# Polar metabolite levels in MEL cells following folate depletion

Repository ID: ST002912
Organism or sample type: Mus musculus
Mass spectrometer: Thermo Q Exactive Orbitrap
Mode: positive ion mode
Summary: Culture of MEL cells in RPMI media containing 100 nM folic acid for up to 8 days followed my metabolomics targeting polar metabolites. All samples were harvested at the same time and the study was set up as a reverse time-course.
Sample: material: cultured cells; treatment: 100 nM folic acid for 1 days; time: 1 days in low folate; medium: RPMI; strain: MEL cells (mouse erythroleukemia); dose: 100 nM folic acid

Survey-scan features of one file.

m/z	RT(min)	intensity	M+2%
166.097	5.77	8.2e4	-
139.018	5.77	6.4e4	-
217.095	5.77	6.4e4	-
160.181	5.77	5.8e4	-
146.081	5.77	5.8e4	-
320.071	5.77	5.5e4	-
117.139	5.80	7.3e4	-
257.153	5.80	7.3e4	-
168.158	5.80	6.7e4	-
359.204	5.80	5.7e4	-
648.462	5.82	8.1e4	-
114.055	5.84	1.2e5	-
285.108	5.84	1.0e5	-
100.112	5.84	9.3e4	-
300.120	5.87	1.0e5	-
117.074	5.87	8.2e4	-
133.134	5.87	7.3e4	-
148.097	5.87	6.4e4	-
172.153	5.87	5.7e4	-
294.122	5.87	5.6e4	-
167.154	5.89	5.2e5	-
143.154	5.89	4.7e5	-
162.083	5.89	3.0e5	-
428.275	5.89	2.4e5	-
130.086	5.89	2.3e5	-
273.119	5.89	1.6e5	-
358.980	5.89	1.6e5	-
183.169	5.89	1.1e5	-
129.066	5.89	1.1e5	-
785.587	5.89	6.7e4	-
471.105	5.89	6.6e4	-
106.086	5.89	6.4e4	-
199.049	5.89	6.1e4	-
772.584	5.89	6.1e4	-
770.604	5.89	6.0e4	-
789.617	5.89	5.8e4	-
275.233	5.89	5.7e4	-
300.169	5.89	5.5e4	-
162.071	5.91	5.3e5	-
131.162	5.91	2.3e5	-
206.040	5.91	2.0e5	-
143.056	5.91	1.5e5	-
706.537	5.91	1.1e5	-
360.977	5.91	9.1e4	-
180.102	5.91	7.6e4	-
246.134	5.91	6.5e4	-
169.134	5.91	6.0e4	-
261.121	5.91	5.8e4	-
224.128	5.91	5.7e4	-
281.175	5.91	5.6e4	-
415.042	5.92	1.7e5	-
223.094	5.94	4.6e5	-
126.054	5.94	4.4e5	-
128.058	5.94	2.2e5	-
163.073	5.94	2.1e5	-
168.090	5.94	1.7e5	-
149.013	5.94	7.3e4	-
340.268	5.94	7.1e4	-
720.587	5.94	6.3e4	-
84.044	5.96	4.8e5	-
157.108	5.96	7.8e4	-
150.027	5.96	6.4e4	-
115.061	5.99	1.7e5	-
155.107	5.99	1.0e5	-
116.045	5.99	8.7e4	-
91.743	5.99	8.5e4	-
138.122	5.99	7.5e4	-
260.185	5.99	7.0e4	-
369.213	5.99	5.5e4	-
184.058	6.01	4.8e5	-
469.436	6.01	1.9e5	-
131.053	6.01	1.5e5	-
133.099	6.01	1.3e5	-
162.008	6.01	7.0e4	-
70.065	6.01	6.6e4	-
280.162	6.01	6.2e4	-
301.285	6.01	5.9e4	-
300.216	6.01	5.8e4	-
377.251	6.01	5.8e4	-
434.334	6.01	5.4e4	-
162.069	6.03	4.8e5	-
200.032	6.03	1.3e5	-
162.131	6.03	1.2e5	-
139.113	6.03	1.2e5	-
155.082	6.03	6.6e4	-
517.421	6.03	5.9e4	-
252.102	6.06	1.2e5	-
218.113	6.06	1.1e5	-
257.074	6.06	9.5e4	-
570.457	6.06	8.9e4	-
359.290	6.06	6.1e4	-
242.175	6.06	5.7e4	-
814.687	6.06	5.7e4	-
207.124	6.06	5.5e4	-
400.208	6.06	5.4e4	-
370.233	6.08	2.4e5	-
151.096	6.08	1.1e5	-
173.056	6.08	1.1e5	-
291.070	6.08	9.3e4	-
98.096	6.08	8.4e4	-
648.461	6.08	7.6e4	-
273.048	6.08	7.0e4	-
206.066	6.08	5.8e4	-
162.144	6.08	5.7e4	-
143.082	6.08	5.6e4	-
280.150	6.11	2.4e5	-
141.123	6.11	8.3e4	-
316.175	6.11	5.5e4	-
190.107	6.13	5.4e5	-
137.046	6.13	3.5e5	-
269.088	6.13	2.0e5	-
215.139	6.13	9.5e4	-
175.071	6.13	6.5e4	-
257.153	6.13	6.5e4	-
170.117	6.13	5.8e4	-
285.206	6.13	5.7e4	-
256.227	6.13	5.6e4	-
350.192	6.13	5.5e4	-
136.022	6.13	5.3e4	-
314.147	6.15	8.2e4	-
82.014	6.18	6.7e4	-
773.623	6.18	6.0e4	-
155.154	6.20	9.5e4	-
308.185	6.20	6.4e4	-
813.682	6.20	6.0e4	-
123.040	6.23	2.3e5	-
620.436	6.23	1.2e5	-
238.180	6.23	6.7e4	-
570.457	6.23	5.3e4	-
252.118	6.25	7.1e4	-
196.072	6.25	7.1e4	-
211.169	6.25	6.5e4	-
200.128	6.27	6.5e4	-
184.133	6.27	6.1e4	-
127.087	6.27	6.1e4	-
199.107	6.32	4.5e5	-
207.061	6.35	2.8e5	-
182.190	6.35	2.3e5	-
279.046	6.35	8.5e4	-
156.065	6.35	8.3e4	-
150.052	6.35	7.7e4	-
151.057	6.35	7.4e4	-
243.054	6.35	6.8e4	-
133.032	6.37	7.6e5	-
235.092	6.37	3.3e5	-
162.112	6.37	2.2e5	-
172.067	6.37	5.9e4	-
198.104	6.37	5.6e4	-
274.201	6.37	5.4e4	-
210.061	6.39	6.5e5	-
104.053	6.39	1.9e5	-
148.043	6.39	1.6e5	-
140.044	6.39	1.3e5	-
215.131	6.39	1.2e5	-
159.092	6.39	7.7e4	-
156.079	6.39	7.3e4	-
158.076	6.39	5.8e4	-
203.103	6.42	2.2e5	-
109.063	6.42	2.1e5	-
238.092	6.42	1.6e5	-
155.075	6.42	1.2e5	-
70.065	6.42	5.5e4	-
158.068	6.44	5.8e5	-
362.119	6.44	7.4e4	-
150.065	6.44	7.1e4	-
174.998	6.47	1.3e5	-
150.052	6.47	7.5e4	-
570.456	6.47	5.6e4	-
215.016	6.47	5.6e4	-
155.069	6.49	6.2e5	-
232.092	6.49	1.8e5	-
154.056	6.49	1.7e5	-
157.072	6.49	1.1e5	-
371.147	6.49	9.9e4	-
370.133	6.49	9.5e4	-
120.065	6.49	8.8e4	-
166.086	6.49	6.0e4	-
426.187	6.49	5.3e4	-
201.087	6.51	5.4e4	-
283.123	6.52	1.0e5	-
384.403	6.54	2.3e5	-
365.172	6.54	2.0e5	-
377.162	6.54	1.3e5	-
102.055	6.54	1.1e5	-
325.160	6.54	8.4e4	-
214.127	6.54	6.4e4	-
269.159	6.54	5.3e4	-
138.055	6.56	3.1e5	-
223.100	6.56	2.2e5	-
706.536	6.56	6.1e4	-
144.066	6.59	2.7e5	-
126.055	6.59	1.3e5	-
310.197	6.59	7.8e4	-
195.062	6.59	6.8e4	-
371.128	6.61	3.4e5	-
260.053	6.61	3.3e5	-
293.151	6.61	1.7e5	-
168.065	6.61	1.0e5	-
248.094	6.66	7.6e4	-
245.082	6.66	7.6e4	-
162.998	6.68	7.3e4	-
246.170	6.68	5.3e4	-
118.123	6.73	1.2e5	-
147.076	6.73	5.3e4	-
166.107	6.75	3.9e5	-
90.091	6.75	2.1e5	-
246.094	6.75	1.5e5	-
112.095	6.75	9.4e4	-
139.018	6.75	7.4e4	-
225.116	6.75	7.1e4	-
200.128	6.75	6.7e4	-
158.081	6.75	5.4e4	-
339.180	6.78	7.6e4	-
236.998	6.78	6.2e4	-
318.129	6.81	2.0e5	-
156.150	6.85	2.7e5	-
178.123	6.85	2.3e5	-
240.156	6.85	1.1e5	-
197.114	6.88	1.4e5	-
161.165	6.88	5.8e4	-
153.054	6.88	5.6e4	-
190.012	6.90	2.2e5	-
237.108	6.95	5.1e5	-
429.245	6.95	9.3e4	-
203.139	6.97	7.7e4	-
229.154	6.97	6.1e4	-
129.102	7.00	2.2e5	-
168.077	7.00	1.3e5	-
117.139	7.00	1.1e5	-
286.661	7.00	9.9e4	-
158.154	7.02	7.2e5	-
214.032	7.02	2.4e5	-
128.953	7.02	1.3e5	-
177.088	7.02	1.1e5	-
252.053	7.02	8.0e4	-
212.118	7.02	6.9e4	-
89.107	7.06	3.9e5	-
280.150	7.06	2.3e5	-
145.170	7.06	7.5e4	-
245.149	7.06	6.3e4	-
273.048	7.08	1.2e5	-
328.160	7.08	5.4e4	-
204.995	7.10	1.4e5	-
234.982	7.10	8.7e4	-
246.074	7.10	8.1e4	-
198.087	7.10	8.1e4	-
144.927	7.10	5.8e4	-
124.024	7.14	6.6e5	19
264.155	7.14	5.9e5	-
142.035	7.14	3.1e5	-
257.074	7.14	2.2e5	-
166.051	7.14	2.2e5	-
241.079	7.14	1.8e5	-
98.975	7.14	1.5e5	-
133.134	7.14	9.2e4	-
230.006	7.14	8.8e4	-
206.077	7.14	7.7e4	-
274.106	7.14	7.6e4	-
154.134	7.14	7.4e4	-
163.968	7.14	7.1e4	-
206.992	7.14	7.1e4	-
184.060	7.14	6.8e4	-
125.107	7.14	6.6e4	-
203.223	7.14	6.0e4	-
208.991	7.14	5.6e4	-
112.112	7.14	5.4e4	-
315.172	7.16	7.6e4	-
230.186	7.18	2.1e5	-
164.092	7.18	9.9e4	-
245.233	7.18	9.8e4	-
186.160	7.18	7.3e4	-
168.069	7.18	7.2e4	-
253.067	7.18	7.0e4	-
240.207	7.18	6.6e4	-
239.106	7.18	6.4e4	-
184.145	7.18	6.0e4	-
371.192	7.20	1.2e5	-
234.145	7.22	5.3e5	-
77.091	7.22	4.6e5	-
172.060	7.22	4.1e5	-
327.166	7.22	1.8e5	-
284.134	7.22	1.2e5	-
281.076	7.22	1.2e5	-
170.081	7.22	1.2e5	-
417.040	7.22	1.1e5	-
288.203	7.22	9.6e4	-
174.014	7.22	9.5e4	-
253.129	7.22	9.4e4	-
367.197	7.22	8.8e4	-
208.064	7.22	8.5e4	-
341.182	7.22	8.2e4	-
232.083	7.22	7.9e4	-
129.066	7.22	7.8e4	-
141.066	7.22	7.2e4	-
312.165	7.22	6.4e4	-
260.197	7.22	5.4e4	-
128.071	7.22	5.3e4	-
397.181	7.23	2.1e5	-
364.125	7.23	8.7e4	-
429.198	7.23	6.1e4	-
72.081	7.25	6.9e5	-
250.139	7.25	5.5e5	-
304.150	7.25	5.3e5	-
311.087	7.25	5.2e5	-
176.038	7.25	4.9e5	-
320.145	7.25	4.1e5	-
227.064	7.25	3.8e5	-
188.055	7.25	3.6e5	-
148.060	7.25	3.3e5	-
334.113	7.25	3.1e5	-
261.144	7.25	2.7e5	-
374.105	7.25	2.6e5	27
346.054	7.25	1.9e5	-
316.102	7.25	1.9e5	-
158.027	7.25	1.9e5	-
357.176	7.25	1.7e5	-
157.061	7.25	1.3e5	-
201.087	7.25	1.3e5	-
148.097	7.25	1.3e5	-
251.124	7.25	1.2e5	-
170.092	7.25	9.6e4	-
250.051	7.25	8.8e4	-
333.069	7.25	8.1e4	-
274.140	7.25	7.7e4	-
253.103	7.25	7.2e4	-
362.119	7.25	7.0e4	-
312.120	7.25	6.9e4	-
251.069	7.25	6.0e4	-
467.187	7.27	1.3e5	-
334.161	7.27	7.7e4	-
281.135	7.27	6.5e4	-
141.139	7.29	5.0e5	-
282.083	7.29	4.9e5	-
123.097	7.29	3.0e5	-
87.092	7.29	2.6e5	-
185.165	7.29	2.4e5	-
185.184	7.29	2.1e5	-
131.118	7.29	1.8e5	-
392.118	7.29	1.6e5	-
146.027	7.29	1.3e5	-
310.176	7.29	1.1e5	-
747.608	7.29	9.7e4	-
350.155	7.29	9.1e4	-
153.051	7.29	8.9e4	-
295.154	7.29	7.8e4	-
308.117	7.29	7.1e4	-
281.113	7.29	6.3e4	-
304.175	7.29	6.2e4	-
301.284	7.29	5.9e4	-
315.165	7.29	5.7e4	-
274.201	7.29	5.7e4	-
496.420	7.29	5.4e4	-
449.224	7.29	5.4e4	-
428.239	7.29	5.3e4	-
175.071	7.33	6.8e5	-
244.094	7.33	5.2e5	-
154.044	7.33	4.5e5	-
343.259	7.33	2.6e5	-
158.045	7.33	2.6e5	-
298.097	7.33	1.4e5	-
258.072	7.33	1.0e5	-
352.321	7.33	9.8e4	-
314.269	7.33	8.8e4	-
420.124	7.33	7.4e4	-
252.144	7.33	7.0e4	-
361.234	7.33	7.0e4	-
388.255	7.33	6.9e4	-
359.203	7.33	6.7e4	-
434.142	7.33	6.6e4	-
533.387	7.33	6.6e4	-
219.019	7.37	3.8e5	-
353.120	7.37	3.5e5	-
116.059	7.37	3.3e5	-
354.202	7.37	3.2e5	-
290.134	7.37	2.3e5	-
224.113	7.37	1.8e5	-
225.072	7.37	1.6e5	-
328.162	7.37	1.6e5	-
183.149	7.37	1.5e5	-
221.017	7.37	1.5e5	-
158.137	7.37	1.4e5	-
257.124	7.37	1.4e5	-
236.998	7.37	1.2e5	-
310.107	7.37	1.2e5	-
336.310	7.37	1.2e5	-
442.243	7.37	1.1e5	-
378.358	7.37	1.1e5	-
284.205	7.37	9.8e4	-
398.203	7.37	8.8e4	-
269.210	7.37	8.7e4	-
251.982	7.37	8.5e4	-
406.126	7.37	8.3e4	-
778.514	7.41	2.6e5	-
120.066	7.41	2.5e5	-
327.008	7.41	1.8e5	-
534.378	7.41	1.3e5	-
262.091	7.41	1.3e5	-
530.274	7.41	1.2e5	-
400.243	7.41	1.2e5	-
407.178	7.41	1.1e5	-
